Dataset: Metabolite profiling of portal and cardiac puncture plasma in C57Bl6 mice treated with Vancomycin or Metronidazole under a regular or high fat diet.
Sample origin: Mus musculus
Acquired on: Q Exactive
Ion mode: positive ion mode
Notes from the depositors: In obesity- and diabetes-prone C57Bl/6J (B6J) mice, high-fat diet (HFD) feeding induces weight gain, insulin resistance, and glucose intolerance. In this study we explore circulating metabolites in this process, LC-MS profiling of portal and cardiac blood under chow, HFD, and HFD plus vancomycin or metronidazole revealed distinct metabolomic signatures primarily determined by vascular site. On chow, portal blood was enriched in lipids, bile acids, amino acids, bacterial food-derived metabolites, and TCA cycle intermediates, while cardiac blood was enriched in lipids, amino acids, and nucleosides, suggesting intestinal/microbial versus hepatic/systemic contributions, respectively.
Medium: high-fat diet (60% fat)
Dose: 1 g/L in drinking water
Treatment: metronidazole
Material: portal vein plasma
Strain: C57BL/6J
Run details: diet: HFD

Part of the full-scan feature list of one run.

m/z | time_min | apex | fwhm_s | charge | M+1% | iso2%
102.127 | 11.26 | 1.9e6 | 2 | - | - | -
129.101 | 11.26 | 7.6e5 | 6 | 1 | 7 | -
102.127 | 11.30 | 2.0e6 | 12 | - | - | -
171.185 | 11.33 | 5.7e5 | 15 | - | - | -
125.986 | 11.33 | 9.0e5 | 11 | - | - | -
130.086 | 11.34 | 3.1e5 | 7 | 1 | 7 | -
214.646 | 11.34 | 3.9e5 | 5 | - | - | -
146.164 | 11.34 | 8.9e5 | 24 | - | - | -
75.099 | 11.35 | 4.7e5 | 4 | - | - | -
167.012 | 11.37 | 8.1e5 | 3 | - | - | -
143.153 | 11.37 | 3.7e5 | 122 | - | - | -
126.054 | 11.37 | 2.1e5 | 50 | - | - | -
125.985 | 11.37 | 8.8e5 | 4 | - | - | -
125.986 | 11.43 | 8.7e5 | 2 | - | - | -
75.099 | 11.44 | 4.9e5 | 5 | - | - | -
179.629 | 11.48 | 2.3e5 | 2 | - | - | -
179.629 | 11.51 | 3.4e5 | 2 | - | - | -
357.247 | 11.53 | 8.2e5 | 5 | - | - | -
171.185 | 11.53 | 5.6e5 | 93 | - | - | -
179.127 | 11.55 | 2.3e6 | 6 | 2 | 18 | -
139.122 | 11.55 | 2.4e5 | 107 | - | - | -
125.986 | 11.55 | 8.4e5 | 1 | - | - | -
167.012 | 11.56 | 7.6e5 | 6 | - | - | -
81.017 | 11.56 | 1.9e5 | 167 | - | - | -
125.986 | 11.57 | 8.4e5 | 1 | - | - | -
102.127 | 11.57 | 2.0e6 | 8 | - | - | -
167.012 | 11.58 | 7.4e5 | 3 | - | - | -
125.986 | 11.62 | 8.1e5 | 5 | - | - | -
167.012 | 11.64 | 7.0e5 | 1 | - | - | -
75.099 | 11.65 | 4.3e5 | 4 | - | - | -
167.012 | 11.66 | 7.5e5 | 2 | - | - | -
102.127 | 11.67 | 1.9e6 | 3 | - | - | -
125.986 | 11.68 | 8.6e5 | 2 | - | - | -
102.127 | 11.71 | 1.9e6 | 3 | - | - | -
75.099 | 11.71 | 4.3e5 | 3 | - | - | -
125.986 | 11.73 | 8.0e5 | 2 | - | - | -
185.128 | 11.77 | 4.1e5 | 6 | - | - | -
125.986 | 11.77 | 7.5e5 | 1 | - | - | -
369.247 | 11.77 | 1.7e5 | 6 | - | - | -
102.127 | 11.78 | 1.9e6 | 4 | - | - | -
167.012 | 11.78 | 7.5e5 | 2 | - | - | -
102.127 | 11.80 | 1.8e6 | 2 | - | - | -
167.012 | 11.80 | 7.4e5 | 5 | - | - | -
135.101 | 11.80 | 2.3e5 | 44 | - | - | -
75.099 | 11.81 | 4.6e5 | 4 | - | - | -
125.986 | 11.84 | 8.1e5 | 4 | - | - | -
102.127 | 11.88 | 1.8e6 | 4 | - | - | -
167.012 | 11.91 | 7.0e5 | 2 | - | - | -
125.986 | 11.96 | 8.1e5 | 2 | - | - | -
102.127 | 11.97 | 1.9e6 | 5 | - | - | -
146.164 | 11.98 | 1.3e6 | 125 | - | - | -
125.986 | 11.98 | 7.9e5 | 2 | - | - | -
125.986 | 12.02 | 7.7e5 | 2 | - | - | -
167.012 | 12.02 | 7.4e5 | 6 | - | - | -
125.986 | 12.04 | 7.3e5 | 1 | - | - | -
214.099 | 12.07 | 1.7e5 | 66 | - | - | -
125.986 | 12.10 | 8.1e5 | 5 | - | - | -
167.012 | 12.10 | 7.1e5 | 7 | - | - | -
102.127 | 12.10 | 1.9e6 | 16 | - | - | -
118.064 | 12.11 | 1.9e5 | 74 | - | - | -
125.985 | 12.16 | 7.5e5 | 2 | - | - | -
126.054 | 12.18 | 2.1e5 | 41 | - | - | -
125.985 | 12.21 | 7.6e5 | 3 | - | - | -
167.012 | 12.21 | 7.3e5 | 5 | - | - | -
75.099 | 12.21 | 4.4e5 | 4 | - | - | -
125.985 | 12.26 | 7.5e5 | 2 | - | - | -
125.985 | 12.28 | 8.0e5 | 7 | - | - | -
167.012 | 12.28 | 6.7e5 | 3 | - | - | -
75.099 | 12.31 | 4.2e5 | 6 | - | - | -
102.127 | 12.34 | 1.8e6 | 10 | - | - | -
75.099 | 12.34 | 4.4e5 | 8 | - | - | -
143.996 | 12.34 | 2.6e5 | 11 | - | - | -
135.101 | 12.35 | 2.3e5 | 2 | - | - | -
125.985 | 12.40 | 8.0e5 | 1 | - | - | -
125.985 | 12.42 | 7.7e5 | 1 | - | - | -
118.064 | 12.42 | 1.9e5 | 3 | - | - | -
125.985 | 12.44 | 8.2e5 | 6 | - | - | -
167.012 | 12.44 | 7.7e5 | 10 | - | - | -
75.099 | 12.46 | 4.4e5 | 1 | - | - | -
75.099 | 12.49 | 4.2e5 | 6 | - | - | -
125.986 | 12.54 | 7.6e5 | 5 | - | - | -
167.012 | 12.54 | 6.7e5 | 6 | - | - | -
102.127 | 12.57 | 1.8e6 | 4 | - | - | -
75.099 | 12.59 | 4.1e5 | 2 | - | - | -
143.996 | 12.59 | 2.4e5 | 28 | - | - | -
118.064 | 12.60 | 1.9e5 | 70 | - | - | -
126.054 | 12.62 | 2.2e5 | 9 | - | - | -
102.127 | 12.62 | 1.8e6 | 28 | - | - | -
167.012 | 12.62 | 6.8e5 | 7 | - | - | -
125.986 | 12.63 | 7.3e5 | 2 | - | - | -
125.985 | 12.66 | 7.3e5 | 2 | - | - | -
125.986 | 12.68 | 7.7e5 | 2 | - | - | -
75.099 | 12.68 | 4.4e5 | 7 | - | - | -
167.012 | 12.75 | 6.8e5 | 2 | - | - | -
84.959 | 12.76 | 1.7e5 | 18 | - | - | -
126.054 | 12.77 | 2.2e5 | 29 | - | - | -
125.986 | 12.78 | 7.2e5 | 3 | - | - | -
125.985 | 12.82 | 7.0e5 | 3 | - | - | -
167.012 | 12.84 | 6.6e5 | 9 | - | - | -
279.684 | 12.88 | 1.9e5 | 8 | - | - | -
128.070 | 12.89 | 1.6e5 | 12 | - | - | -
125.985 | 12.91 | 7.0e5 | 3 | - | - | -
125.985 | 12.93 | 7.6e5 | 1 | - | - | -
84.959 | 12.94 | 1.7e5 | 88 | - | - | -
79.021 | 12.95 | 2.6e6 | 2 | - | - | -
75.099 | 12.97 | 4.2e5 | 5 | - | - | -
125.985 | 13.00 | 7.2e5 | 7 | - | - | -
167.012 | 13.00 | 6.7e5 | 10 | - | - | -
135.101 | 13.00 | 2.5e5 | 64 | - | - | -
75.099 | 13.06 | 4.1e5 | 5 | - | - | -
125.986 | 13.08 | 7.3e5 | 2 | - | - | -
125.985 | 13.11 | 7.3e5 | 2 | - | - | -
102.127 | 13.15 | 1.7e6 | 4 | - | - | -
125.986 | 13.16 | 6.9e5 | 4 | - | - | -
102.127 | 13.20 | 1.7e6 | 2 | - | - | -
167.012 | 13.20 | 6.6e5 | 7 | - | - | -
75.099 | 13.22 | 4.0e5 | 5 | - | - | -
126.054 | 13.23 | 2.3e5 | 23 | - | - | -
102.127 | 13.25 | 1.7e6 | 5 | - | - | -
125.986 | 13.27 | 7.0e5 | 5 | - | - | -
214.099 | 13.27 | 1.7e5 | 80 | - | - | -
139.122 | 13.27 | 1.8e5 | 46 | - | - | -
100.075 | 13.30 | 1.9e5 | 49 | - | - | -
102.127 | 13.32 | 1.6e6 | 2 | - | - | -
167.012 | 13.34 | 6.7e5 | 33 | - | - | -
125.986 | 13.35 | 7.1e5 | 2 | - | - | -
125.985 | 13.40 | 7.0e5 | 3 | - | - | -
75.099 | 13.40 | 4.0e5 | 2 | - | - | -
102.127 | 13.47 | 1.7e6 | 9 | - | - | -
143.153 | 13.47 | 3.0e5 | 9 | - | - | -
171.185 | 13.50 | 5.0e5 | 30 | - | - | -
125.985 | 13.51 | 7.2e5 | 7 | - | - | -
143.153 | 13.52 | 2.9e5 | 4 | - | - | -
143.996 | 13.52 | 2.4e5 | 53 | 1 | 5 | -
79.021 | 13.53 | 2.5e6 | 2 | - | - | -
214.077 | 13.54 | 1.8e5 | 271 | - | - | -
128.070 | 13.54 | 1.6e5 | 17 | - | - | -
79.021 | 13.55 | 2.7e6 | 2 | - | - | -
125.985 | 13.56 | 7.4e5 | 2 | - | - | -
125.985 | 13.58 | 6.7e5 | 1 | - | - | -
79.021 | 13.59 | 2.6e6 | 2 | - | - | -
125.985 | 13.61 | 7.0e5 | 3 | - | - | -
135.101 | 13.62 | 2.5e5 | 25 | - | - | -
143.153 | 13.63 | 2.9e5 | 17 | - | - | -
125.985 | 13.66 | 6.7e5 | 3 | - | - | -
79.021 | 13.68 | 2.7e6 | 2 | - | - | -
79.021 | 13.69 | 2.6e6 | 1 | - | - | -
75.099 | 13.73 | 4.3e5 | 2 | - | - | -
79.021 | 13.74 | 2.8e6 | 4 | - | - | -
125.985 | 13.76 | 7.2e5 | 2 | - | - | -
75.099 | 13.76 | 3.7e5 | 1 | - | - | -
141.958 | 13.77 | 6.3e5 | 88 | - | - | -
171.185 | 13.77 | 5.1e5 | 24 | - | - | -
79.021 | 13.80 | 2.6e6 | 1 | - | - | -
125.985 | 13.81 | 7.1e5 | 6 | - | - | -
102.127 | 13.81 | 1.7e6 | 13 | - | - | -
126.054 | 13.82 | 2.2e5 | 27 | - | - | -
167.012 | 13.83 | 6.5e5 | 12 | - | - | -
79.021 | 13.84 | 2.7e6 | 3 | - | - | -
102.127 | 13.84 | 1.7e6 | 15 | - | - | -
129.101 | 13.84 | 2.9e5 | 6 | 1 | 7 | -
143.996 | 13.85 | 2.4e5 | 36 | - | - | -
79.021 | 13.88 | 2.4e6 | 1 | - | - | -
214.099 | 13.90 | 1.7e5 | 50 | - | - | -
79.021 | 13.91 | 2.5e6 | 2 | - | - | -
125.985 | 13.91 | 6.7e5 | 3 | - | - | -
125.985 | 13.93 | 7.0e5 | 2 | - | - | -
132.101 | 13.93 | 2.0e5 | 114 | - | - | -
135.101 | 13.94 | 2.3e5 | 7 | - | - | -
126.054 | 13.98 | 2.2e5 | 17 | - | - | -
125.985 | 13.98 | 7.2e5 | 4 | - | - | -
135.101 | 13.99 | 2.4e5 | 23 | - | - | -
79.021 | 13.99 | 2.6e6 | 6 | - | - | -
75.099 | 14.01 | 4.0e5 | 3 | - | - | -
79.021 | 14.02 | 2.5e6 | 2 | - | - | -
231.115 | 14.03 | 1.4e6 | 412 | - | - | -
167.012 | 14.03 | 6.4e5 | 3 | - | - | -
125.985 | 14.08 | 7.0e5 | 3 | - | - | -
100.075 | 14.08 | 1.9e5 | 108 | - | - | -
167.012 | 14.09 | 7.0e5 | 8 | - | - | -
79.021 | 14.12 | 2.5e6 | 2 | - | - | -
125.985 | 14.12 | 6.8e5 | 3 | - | - | -
79.021 | 14.15 | 2.6e6 | 1 | - | - | -
79.021 | 14.16 | 2.3e6 | 2 | - | - | -
125.985 | 14.17 | 6.7e5 | 2 | - | - | -
125.985 | 14.20 | 6.8e5 | 4 | - | - | -
79.021 | 14.21 | 2.3e6 | 1 | - | - | -
125.985 | 14.29 | 6.7e5 | 2 | - | - | -
167.012 | 14.31 | 6.3e5 | 11 | - | - | -
79.021 | 14.32 | 2.5e6 | 7 | - | - | -
102.127 | 14.32 | 1.7e6 | 21 | - | - | -
125.985 | 14.32 | 7.1e5 | 2 | - | - | -
79.021 | 14.33 | 2.4e6 | 3 | - | - | -
75.099 | 14.33 | 4.3e5 | 3 | - | - | -
125.985 | 14.35 | 6.4e5 | 1 | - | - | -
125.986 | 14.37 | 6.4e5 | 1 | - | - | -
79.021 | 14.39 | 2.5e6 | 2 | - | - | -
79.021 | 14.41 | 2.4e6 | 1 | - | - | -
125.985 | 14.42 | 7.0e5 | 4 | - | - | -
135.101 | 14.42 | 2.5e5 | 17 | 1 | 9 | -
139.122 | 14.42 | 2.0e5 | 41 | - | - | -
79.021 | 14.45 | 2.5e6 | 1 | - | - | -
102.127 | 14.45 | 1.6e6 | 4 | - | - | -
171.185 | 14.45 | 4.8e5 | 31 | - | - | -
167.012 | 14.46 | 6.5e5 | 7 | - | - | -
79.021 | 14.47 | 2.5e6 | 3 | - | - | -
125.986 | 14.47 | 6.8e5 | 3 | - | - | -
214.080 | 14.51 | 1.6e5 | 12 | - | - | -
79.021 | 14.51 | 2.4e6 | 1 | - | - | -
125.985 | 14.52 | 6.7e5 | 2 | - | - | -
79.021 | 14.53 | 2.4e6 | 2 | - | - | -
167.012 | 14.53 | 6.3e5 | 3 | - | - | -
102.127 | 14.54 | 1.7e6 | 8 | - | - | -
214.099 | 14.55 | 1.7e5 | 9 | 1 | 10 | -
79.021 | 14.58 | 2.2e6 | 3 | - | - | -
79.021 | 14.59 | 2.3e6 | 2 | - | - | -
125.986 | 14.59 | 6.8e5 | 4 | - | - | -
167.012 | 14.59 | 6.4e5 | 3 | - | - | -
102.127 | 14.62 | 1.6e6 | 1 | - | - | -
125.986 | 14.62 | 6.6e5 | 1 | - | - | -
167.012 | 14.62 | 6.2e5 | 2 | - | - | -
171.185 | 14.63 | 4.8e5 | 16 | - | - | -
75.099 | 14.63 | 3.9e5 | 2 | - | - | -
125.985 | 14.64 | 6.8e5 | 5 | - | - | -
79.021 | 14.64 | 2.4e6 | 1 | - | - | -
75.099 | 14.64 | 4.1e5 | 1 | - | - | -
118.064 | 14.64 | 1.9e5 | 51 | - | - | -
79.021 | 14.66 | 2.4e6 | 4 | - | - | -
75.099 | 14.67 | 3.8e5 | 2 | - | - | -
135.101 | 14.67 | 2.3e5 | 7 | - | - | -
167.012 | 14.68 | 6.0e5 | 3 | - | - | -
167.012 | 14.70 | 5.9e5 | 2 | - | - | -
125.985 | 14.76 | 7.0e5 | 3 | - | - | -
135.101 | 14.78 | 2.4e5 | 12 | - | - | -
125.986 | 14.80 | 6.6e5 | 2 | - | - | -
75.099 | 14.80 | 4.1e5 | 6 | - | - | -
79.021 | 14.81 | 2.1e6 | 1 | - | - | -
125.986 | 14.82 | 7.2e5 | 5 | - | - | -
167.012 | 14.83 | 6.7e5 | 26 | - | - | -
79.021 | 14.83 | 2.4e6 | 2 | - | - | -
143.153 | 14.83 | 3.1e5 | 119 | - | - | -
75.099 | 14.88 | 3.9e5 | 4 | - | - | -
79.021 | 14.90 | 2.4e6 | 3 | - | - | -
126.054 | 14.91 | 2.2e5 | 41 | - | - | -
79.021 | 14.93 | 2.1e6 | 1 | - | - | -
79.021 | 14.94 | 2.2e6 | 1 | - | - | -
75.099 | 14.94 | 4.0e5 | 3 | - | - | -
75.099 | 14.98 | 3.8e5 | 2 | - | - | -
135.101 | 15.00 | 2.4e5 | 2 | - | - | -
79.021 | 15.00 | 2.2e6 | 2 | - | - | -
125.985 | 15.00 | 7.0e5 | 3 | - | - | -
102.127 | 15.02 | 1.7e6 | 35 | - | - | -
79.021 | 15.05 | 2.1e6 | 2 | - | - | -
79.021 | 15.15 | 2.3e6 | 2 | - | - | -
182.984 | 15.15 | 1.3e6 | 218 | - | - | -
125.986 | 15.15 | 6.7e5 | 3 | - | - | -
79.021 | 15.16 | 2.1e6 | 2 | - | - | -
125.986 | 15.19 | 7.0e5 | 4 | - | - | -
206.151 | 15.23 | 5.7e5 | 14 | - | - | -
102.127 | 15.23 | 1.6e6 | 21 | - | - | -
125.985 | 15.23 | 7.1e5 | 1 | - | - | -
167.012 | 15.23 | 6.0e5 | 6 | - | - | -
118.064 | 15.28 | 1.8e5 | 42 | - | - | -
125.985 | 15.31 | 6.7e5 | 4 | - | - | -
126.054 | 15.32 | 2.1e5 | 26 | - | - | -
125.985 | 15.33 | 7.0e5 | 1 | - | - | -
167.012 | 15.33 | 6.7e5 | 10 | - | - | -
144.981 | 15.34 | 2.4e5 | 132 | - | - | -
79.021 | 15.34 | 2.0e6 | 1 | - | - | -
125.985 | 15.35 | 6.8e5 | 3 | - | - | -
75.099 | 15.36 | 4.2e5 | 15 | - | - | -
79.021 | 15.39 | 2.1e6 | 3 | - | - | -
126.054 | 15.39 | 2.2e5 | 9 | - | - | -
79.021 | 15.44 | 2.1e6 | 4 | - | - | -
125.986 | 15.44 | 6.9e5 | 2 | - | - | -
135.101 | 15.44 | 2.4e5 | 36 | - | - | -
79.021 | 15.46 | 1.9e6 | 1 | - | - | -
125.986 | 15.48 | 6.7e5 | 3 | - | - | -
79.021 | 15.48 | 2.0e6 | 2 | - | - | -
167.012 | 15.48 | 6.3e5 | 9 | - | - | -
125.985 | 15.50 | 6.7e5 | 2 | - | - | -
79.021 | 15.56 | 1.9e6 | 1 | - | - | -
79.021 | 15.57 | 2.1e6 | 1 | - | - | -
75.099 | 15.57 | 4.1e5 | 2 | - | - | -
79.021 | 15.59 | 2.1e6 | 3 | - | - | -
125.986 | 15.60 | 7.0e5 | 5 | - | - | -
102.127 | 15.60 | 1.6e6 | 3 | - | - | -
75.099 | 15.62 | 3.7e5 | 1 | - | - | -
196.153 | 15.62 | 2.3e5 | 387 | - | - | -
75.099 | 15.62 | 4.0e5 | 5 | - | - | -
125.986 | 15.66 | 7.1e5 | 6 | - | - | -
135.101 | 15.66 | 2.2e5 | 3 | - | - | -
132.101 | 15.66 | 1.8e5 | 86 | - | - | -
102.127 | 15.69 | 1.7e6 | 6 | - | - | -
79.021 | 15.70 | 2.0e6 | 3 | - | - | -
75.099 | 15.70 | 4.0e5 | 2 | - | - | -
75.099 | 15.72 | 4.1e5 | 1 | - | - | -
79.021 | 15.74 | 2.1e6 | 2 | - | - | -
125.986 | 15.75 | 6.8e5 | 3 | - | - | -
171.185 | 15.77 | 4.8e5 | 14 | - | - | -
102.127 | 15.78 | 1.6e6 | 2 | - | - | -
125.986 | 15.78 | 6.6e5 | 2 | - | - | -
259.146 | 15.78 | 2.0e5 | 280 | - | - | -
167.012 | 15.79 | 6.3e5 | 18 | - | - | -
102.127 | 15.80 | 1.6e6 | 2 | - | - | -
125.986 | 15.84 | 7.4e5 | 2 | - | - | -
146.979 | 15.85 | 1.7e5 | 132 | - | - | -
125.986 | 15.86 | 6.5e5 | 3 | - | - | -
102.127 | 15.87 | 1.6e6 | 6 | - | - | -
167.012 | 15.91 | 6.2e5 | 3 | - | - | -
102.127 | 15.94 | 1.6e6 | 3 | - | - | -
171.185 | 15.94 | 4.9e5 | 6 | - | - | -
75.099 | 15.96 | 4.1e5 | 4 | - | - | -
125.986 | 15.96 | 6.7e5 | 6 | - | - | -
167.012 | 15.96 | 6.4e5 | 4 | - | - | -
143.154 | 15.97 | 3.0e5 | 11 | - | - | -
